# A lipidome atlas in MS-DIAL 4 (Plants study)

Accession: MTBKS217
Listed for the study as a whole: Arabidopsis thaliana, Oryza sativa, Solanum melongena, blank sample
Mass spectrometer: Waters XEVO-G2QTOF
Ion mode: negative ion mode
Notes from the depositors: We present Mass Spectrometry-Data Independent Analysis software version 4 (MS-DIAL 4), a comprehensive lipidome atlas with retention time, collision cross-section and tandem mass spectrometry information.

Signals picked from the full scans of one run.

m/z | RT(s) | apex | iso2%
754.657 | 374 | 5.4e2 | -
1061.702 | 374 | 2.6e2 | -
1041.752 | 374 | 2.4e2 | -
871.647 | 375 | 4.7e2 | -
973.647 | 375 | 2.8e2 | -
1099.755 | 375 | 2.6e2 | -
1087.716 | 376 | 4.8e2 | -
134.032 | 376 | 3.7e2 | -
852.645 | 377 | 5.1e2 | -
928.688 | 377 | 4.0e2 | -
1097.773 | 377 | 3.6e2 | -
1128.733 | 378 | 3.4e2 | -
1177.690 | 378 | 2.5e2 | -
658.578 | 378 | 5.3e2 | -
1032.767 | 378 | 5.1e2 | -
1065.738 | 378 | 3.4e2 | -
110.034 | 378 | 3.3e2 | -
107.024 | 378 | 3.1e2 | -
934.705 | 378 | 3.0e2 | -
993.762 | 378 | 2.9e2 | -
1114.728 | 378 | 2.7e2 | -
125.034 | 378 | 2.5e2 | -
1129.704 | 378 | 3.4e2 | -
869.555 | 379 | 4.6e2 | -
144.923 | 379 | 4.2e2 | -
1091.722 | 379 | 3.2e2 | -
1102.763 | 379 | 6.2e2 | -
159.976 | 379 | 5.8e2 | -
106.039 | 379 | 4.3e2 | -
944.750 | 379 | 4.1e2 | -
1441.914 | 379 | 3.8e2 | -
1102.783 | 379 | 6.0e2 | -
937.544 | 379 | 4.9e2 | -
870.621 | 379 | 6.4e2 | -
659.577 | 379 | 5.2e2 | -
255.822 | 379 | 4.2e2 | -
1056.797 | 379 | 3.9e2 | -
875.654 | 379 | 3.3e2 | -
134.037 | 379 | 2.9e2 | -
110.039 | 379 | 2.6e2 | -
102.934 | 380 | 3.6e2 | -
872.655 | 380 | 3.3e2 | -
320.716 | 380 | 2.6e2 | -
136.050 | 380 | 5.5e2 | -
828.648 | 381 | 5.7e2 | -
670.460 | 381 | 5.0e2 | -
1055.786 | 381 | 3.4e2 | -
694.465 | 381 | 3.0e2 | -
123.055 | 382 | 4.8e2 | -
144.881 | 382 | 4.6e2 | -
869.561 | 382 | 4.3e2 | -
863.684 | 382 | 3.1e2 | -
489.429 | 382 | 2.8e2 | -
1060.752 | 382 | 4.2e2 | -
1465.220 | 382 | 3.2e2 | -
613.302 | 382 | 3.1e2 | -
697.474 | 382 | 2.7e2 | -
1110.724 | 383 | 6.0e2 | -
1075.757 | 383 | 5.5e2 | -
599.391 | 383 | 4.5e2 | -
851.664 | 383 | 3.5e2 | -
878.679 | 383 | 3.2e2 | -
322.714 | 383 | 3.0e2 | -
631.534 | 383 | 2.5e2 | -
1050.722 | 383 | 5.1e2 | -
519.445 | 383 | 4.9e2 | -
825.610 | 383 | 4.0e2 | -
638.401 | 383 | 3.2e2 | -
614.293 | 384 | 5.1e2 | -
1464.224 | 384 | 3.4e2 | -
1171.720 | 384 | 5.9e2 | -
841.646 | 384 | 3.9e2 | -
716.638 | 384 | 3.5e2 | -
1017.761 | 385 | 6.5e2 | 28
748.645 | 385 | 5.1e2 | -
872.646 | 385 | 3.8e2 | -
840.637 | 386 | 6.0e2 | -
773.662 | 386 | 5.9e2 | -
101.933 | 386 | 4.8e2 | -
144.880 | 386 | 4.6e2 | -
670.457 | 386 | 4.2e2 | -
1200.843 | 386 | 3.4e2 | -
694.454 | 386 | 2.8e2 | -
485.285 | 386 | 3.2e2 | -
102.936 | 386 | 2.9e2 | -
667.586 | 387 | 5.9e2 | -
199.806 | 387 | 5.7e2 | -
187.944 | 387 | 4.5e2 | -
1101.756 | 387 | 3.0e2 | -
939.534 | 387 | 2.4e2 | -
765.615 | 387 | 4.1e2 | -
320.717 | 388 | 4.4e2 | -
1125.720 | 388 | 3.4e2 | -
137.013 | 389 | 2.4e2 | -
197.809 | 389 | 5.8e2 | -
672.462 | 390 | 4.6e2 | -
1146.688 | 390 | 4.1e2 | -
764.611 | 390 | 4.1e2 | -
1149.639 | 390 | 3.0e2 | -
1188.710 | 390 | 2.9e2 | -
231.930 | 390 | 5.0e2 | -
1063.715 | 390 | 4.8e2 | -
1126.715 | 390 | 2.8e2 | -
1107.679 | 391 | 3.1e2 | -
937.529 | 391 | 5.0e2 | -
629.509 | 391 | 4.9e2 | -
938.544 | 391 | 4.6e2 | -
1083.794 | 391 | 2.9e2 | -
1091.751 | 391 | 2.8e2 | -
542.532 | 392 | 4.0e2 | -
1089.740 | 392 | 2.7e2 | -
195.811 | 393 | 6.7e2 | -
101.934 | 393 | 5.0e2 | -
942.719 | 393 | 4.4e2 | -
1099.764 | 393 | 4.2e2 | -
1095.754 | 393 | 2.6e2 | -
1067.750 | 393 | 3.9e2 | -
1129.755 | 393 | 3.6e2 | -
1009.787 | 394 | 3.1e2 | -
626.589 | 394 | 6.8e2 | -
543.533 | 394 | 4.3e2 | -
257.820 | 394 | 3.5e2 | -
993.754 | 394 | 3.2e2 | -
1446.952 | 394 | 3.0e2 | -
692.431 | 394 | 2.8e2 | -
886.698 | 394 | 7.0e2 | -
124.053 | 394 | 4.3e2 | -
137.011 | 394 | 2.9e2 | -
187.942 | 394 | 5.1e2 | -
125.035 | 394 | 2.9e2 | -
1090.731 | 394 | 2.7e2 | -
1019.779 | 395 | 2.7e2 | -
258.900 | 395 | 2.5e2 | -
231.933 | 395 | 5.8e2 | -
106.040 | 395 | 4.8e2 | -
102.930 | 395 | 3.9e2 | -
674.609 | 395 | 3.5e2 | -
148.049 | 395 | 3.4e2 | -
137.039 | 395 | 2.4e2 | -
697.481 | 395 | 3.8e2 | -
1100.774 | 395 | 2.7e2 | -
219.847 | 396 | 5.7e2 | -
122.033 | 396 | 3.7e2 | -
1057.794 | 396 | 2.9e2 | -
1441.908 | 396 | 2.7e2 | -
136.892 | 396 | 2.7e2 | -
124.054 | 396 | 3.4e2 | -
765.611 | 396 | 3.3e2 | -
1071.777 | 396 | 3.0e2 | -
875.677 | 396 | 5.1e2 | -
1009.766 | 396 | 3.2e2 | -
937.533 | 396 | 6.7e2 | -
134.895 | 396 | 3.2e2 | -
144.923 | 397 | 4.0e2 | -
255.819 | 397 | 3.7e2 | -
799.580 | 397 | 3.4e2 | -
1129.751 | 397 | 3.6e2 | -
200.858 | 397 | 3.4e2 | -
696.467 | 397 | 6.9e2 | -
709.588 | 397 | 3.6e2 | -
201.957 | 397 | 3.2e2 | -
160.976 | 397 | 2.4e2 | -
219.848 | 398 | 5.1e2 | -
322.719 | 398 | 3.1e2 | -
226.899 | 398 | 2.8e2 | -
942.704 | 398 | 2.7e2 | -
1069.755 | 398 | 2.5e2 | -
219.844 | 398 | 5.2e2 | -
1094.769 | 398 | 4.8e2 | -
588.510 | 398 | 4.2e2 | -
144.920 | 398 | 3.2e2 | -
545.497 | 398 | 5.0e2 | -
123.056 | 398 | 4.7e2 | -
257.818 | 398 | 3.7e2 | -
613.517 | 399 | 7.1e2 | -
870.620 | 399 | 5.9e2 | -
764.608 | 399 | 5.2e2 | -
148.050 | 399 | 3.3e2 | -
1057.801 | 399 | 5.0e2 | -
146.923 | 399 | 3.8e2 | -
694.460 | 399 | 3.5e2 | -
221.841 | 399 | 2.5e2 | -
546.490 | 399 | 2.4e2 | -
255.825 | 399 | 2.8e2 | -
1100.772 | 399 | 2.8e2 | -
134.034 | 399 | 3.3e2 | -
125.031 | 400 | 3.1e2 | -
137.010 | 400 | 3.8e2 | -
1020.774 | 400 | 7.1e2 | -
144.881 | 400 | 5.5e2 | -
1057.783 | 400 | 4.6e2 | -
485.282 | 400 | 4.1e2 | -
162.892 | 400 | 2.4e2 | -
245.949 | 400 | 3.1e2 | -
123.059 | 400 | 2.6e2 | -
778.704 | 401 | 2.6e2 | -
1050.746 | 401 | 3.8e2 | -
150.069 | 401 | 3.2e2 | -
199.804 | 401 | 2.7e2 | -
102.934 | 401 | 2.6e2 | -
